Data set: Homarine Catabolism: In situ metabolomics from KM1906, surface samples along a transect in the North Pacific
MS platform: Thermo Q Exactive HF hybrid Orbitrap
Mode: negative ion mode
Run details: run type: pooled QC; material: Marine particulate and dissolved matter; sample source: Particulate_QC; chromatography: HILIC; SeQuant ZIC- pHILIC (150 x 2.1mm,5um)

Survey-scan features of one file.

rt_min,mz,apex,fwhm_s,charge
17.29,258.921,6.0e4,9,-
17.29,215.083,5.6e4,8,-
17.31,172.007,5.1e4,15,-
17.31,135.035,4.7e4,15,-
17.32,118.941,7.0e4,14,-
17.32,107.049,5.5e4,5,-
17.32,173.977,5.5e4,19,-
17.32,206.163,4.5e4,11,-
17.34,61.027,5.1e4,32,-
17.35,365.037,6.4e4,6,-
17.37,136.939,4.0e5,4,-
17.37,78.918,3.6e5,4,-
17.37,98.955,2.8e5,4,-
17.37,165.040,7.0e4,11,-
17.37,92.959,6.9e4,41,-
17.38,212.017,8.1e4,32,-
17.38,237.124,5.7e4,7,-
17.40,65.013,3.5e5,4,-
17.40,145.051,3.3e5,6,-
17.40,92.024,2.8e5,7,-
17.40,148.051,2.5e5,7,-
17.40,105.045,2.2e5,4,-
17.40,130.040,1.9e5,5,-
17.40,118.040,1.7e5,7,-
17.40,122.035,1.6e5,5,-
17.40,131.035,1.6e5,6,-
17.40,95.024,1.6e5,6,-
17.40,65.997,1.5e5,7,-
17.40,124.051,1.3e5,16,-
17.40,157.051,1.3e5,6,-
17.40,97.040,9.2e4,8,-
17.40,137.035,8.7e4,23,-
17.40,162.967,4.8e4,14,-
17.40,135.056,4.3e4,6,-
17.40,99.019,3.7e4,5,-
17.41,82.029,2.2e5,7,-
17.41,149.046,6.5e4,5,-
17.43,214.080,4.0e5,38,-
17.43,87.008,7.2e4,33,-
17.43,115.003,4.3e4,12,-
17.44,157.011,8.7e4,39,-
17.46,93.017,5.9e4,20,-
17.46,337.907,5.5e4,25,-
17.47,222.930,8.9e4,100,-
17.47,172.007,6.4e4,13,-
17.49,184.937,6.1e4,22,-
17.49,166.952,5.6e4,9,-
17.49,63.961,4.0e4,5,-
17.50,94.992,6.3e4,9,-
17.50,193.973,6.3e4,53,-
17.50,272.925,6.1e4,23,-
17.52,98.966,9.1e4,17,-
17.52,76.997,6.7e4,17,-
17.53,86.024,1.4e5,9,-
17.53,186.078,1.1e5,40,-
17.53,114.019,7.8e4,59,-
17.55,214.934,7.5e4,15,-
17.55,215.068,4.7e4,9,-
17.55,71.013,4.3e4,8,-
17.56,82.040,1.6e5,8,-
17.56,145.097,1.2e5,22,-
17.56,311.169,6.7e4,19,-
17.56,211.787,4.2e4,7,-
17.58,148.051,3.8e5,4,-
17.58,136.051,3.5e5,5,-
17.58,92.024,3.4e5,6,-
17.58,78.918,3.2e5,4,-
17.58,68.013,3.2e5,17,-
17.58,163.062,3.2e5,5,-
17.58,131.035,3.0e5,5,-
17.58,122.035,2.7e5,6,-
17.58,105.045,2.5e5,6,-
17.58,157.051,2.5e5,6,-
17.58,134.035,2.4e5,6,-
17.58,66.009,2.4e5,6,-
17.58,121.051,2.3e5,6,-
17.58,150.066,2.3e5,8,-
17.58,171.067,2.2e5,7,-
17.58,130.040,2.1e5,4,-
17.58,123.055,2.1e5,6,-
17.58,120.056,2.0e5,10,-
17.58,136.939,2.0e5,5,-
17.58,175.062,1.9e5,6,-
17.58,118.040,1.9e5,10,-
17.58,159.067,1.9e5,6,-
17.58,107.024,1.9e5,9,-
17.58,110.035,1.9e5,7,-
17.58,133.051,1.8e5,14,-
17.58,81.045,1.7e5,6,-
17.58,162.067,1.6e5,9,-
17.58,189.078,1.5e5,5,-
17.58,121.040,1.5e5,7,-
17.58,93.008,1.5e5,9,-
17.58,108.019,1.4e5,9,-
17.58,90.009,1.4e5,7,-
17.58,147.067,1.3e5,6,-
17.58,125.035,1.1e5,12,-
17.58,146.072,8.4e4,17,-
17.58,119.024,8.4e4,4,-
17.58,133.040,8.4e4,11,-
17.58,190.073,8.1e4,5,-
17.58,96.008,7.7e4,44,-
17.58,116.024,6.9e4,10,-
17.58,164.939,6.8e4,29,-
17.58,111.019,6.6e4,7,-
17.58,174.974,5.7e4,25,-
17.58,151.039,5.4e4,8,-
17.59,112.998,5.8e4,24,-
17.59,128.034,5.5e4,25,-
17.59,188.954,5.4e4,19,-
17.59,165.040,5.2e4,5,-
17.61,141.966,5.7e4,11,-
17.61,107.049,4.9e4,8,-
17.62,61.017,3.8e5,7,-
17.62,61.036,7.0e4,30,-
17.62,135.035,5.4e4,15,-
17.62,134.986,4.7e4,6,-
17.70,117.018,7.7e4,50,-
17.70,87.008,7.2e4,16,-
17.71,110.035,8.2e4,34,-
17.71,111.055,6.7e4,37,-
17.73,196.923,6.3e4,10,-
17.73,157.000,5.8e4,15,-
17.73,215.083,5.2e4,5,-
17.74,61.001,2.5e5,101,-
17.74,294.849,7.2e4,8,-
17.76,260.861,2.5e5,15,-
17.76,318.852,9.3e4,13,-
17.76,276.839,9.1e4,8,-
17.76,139.432,8.6e4,13,-
17.76,212.132,8.2e4,16,-
17.76,61.027,5.5e4,9,-
17.77,167.927,1.2e5,13,-
17.77,300.854,1.0e5,15,-
17.77,249.970,5.7e4,12,-
17.79,278.872,1.8e5,14,-
17.79,240.896,1.3e5,15,-
17.79,200.986,4.9e4,9,-
17.79,134.985,4.0e4,7,-
17.80,148.051,1.3e5,7,-
17.80,139.930,1.2e5,8,-
17.82,260.874,1.7e5,16,-
17.82,198.905,7.0e4,14,-
17.82,177.078,6.3e4,5,-
17.82,138.066,5.1e4,8,-
17.83,146.920,1.1e5,15,-
17.83,71.013,5.4e4,18,-
17.83,195.947,5.4e4,13,-
17.85,78.966,1.2e5,130,-
17.85,107.049,4.4e4,14,-
17.85,123.957,3.9e4,11,-
17.87,227.006,9.7e4,39,-
17.87,212.016,8.5e4,14,-
17.88,142.962,6.7e4,12,-
17.88,228.050,4.3e4,5,-
17.88,91.980,3.5e4,6,-
17.91,61.017,2.6e5,7,-
17.93,120.056,1.5e5,11,-
17.93,148.051,1.4e5,5,-
17.93,124.051,9.6e4,22,-
17.93,122.035,9.3e4,3,-
17.93,159.067,9.2e4,6,-
17.93,74.024,7.1e4,38,-
17.93,107.043,6.4e4,5,-
17.93,166.952,5.8e4,12,-
17.93,193.973,5.7e4,11,-
17.94,98.966,7.0e4,21,-
17.94,90.009,6.5e4,4,-
17.94,186.078,5.8e4,5,-
17.96,61.036,6.1e4,11,-
17.96,165.040,4.0e4,10,-
17.99,136.979,7.2e4,71,-
17.99,180.958,6.7e4,17,-
17.99,114.934,3.8e4,7,-
18.00,136.939,3.5e5,4,-
18.00,98.955,2.0e5,4,-
18.00,94.992,5.6e4,7,-
18.00,135.970,4.0e4,6,-
18.05,212.132,1.1e5,27,-
18.05,173.977,6.2e4,25,-
18.09,61.027,6.2e4,11,-
18.09,146.024,5.4e4,29,-
18.09,63.961,4.8e4,63,-
18.11,211.912,2.1e5,19,-
18.11,112.998,6.0e4,20,-
18.11,93.017,5.9e4,20,-
18.11,283.630,5.7e4,16,-
18.11,137.035,5.3e4,7,-
18.12,159.067,6.7e4,9,-
18.14,214.080,3.9e5,15,1
18.14,227.004,8.1e4,15,-
18.14,258.921,6.2e4,21,-
18.14,325.185,5.9e4,15,-
18.15,130.040,7.7e4,7,-
18.15,108.019,6.1e4,7,-
18.15,193.973,5.5e4,4,-
18.17,115.075,2.7e5,70,-
18.17,171.067,8.0e4,12,-
18.18,107.049,4.7e4,6,-
18.20,61.017,3.4e5,13,-
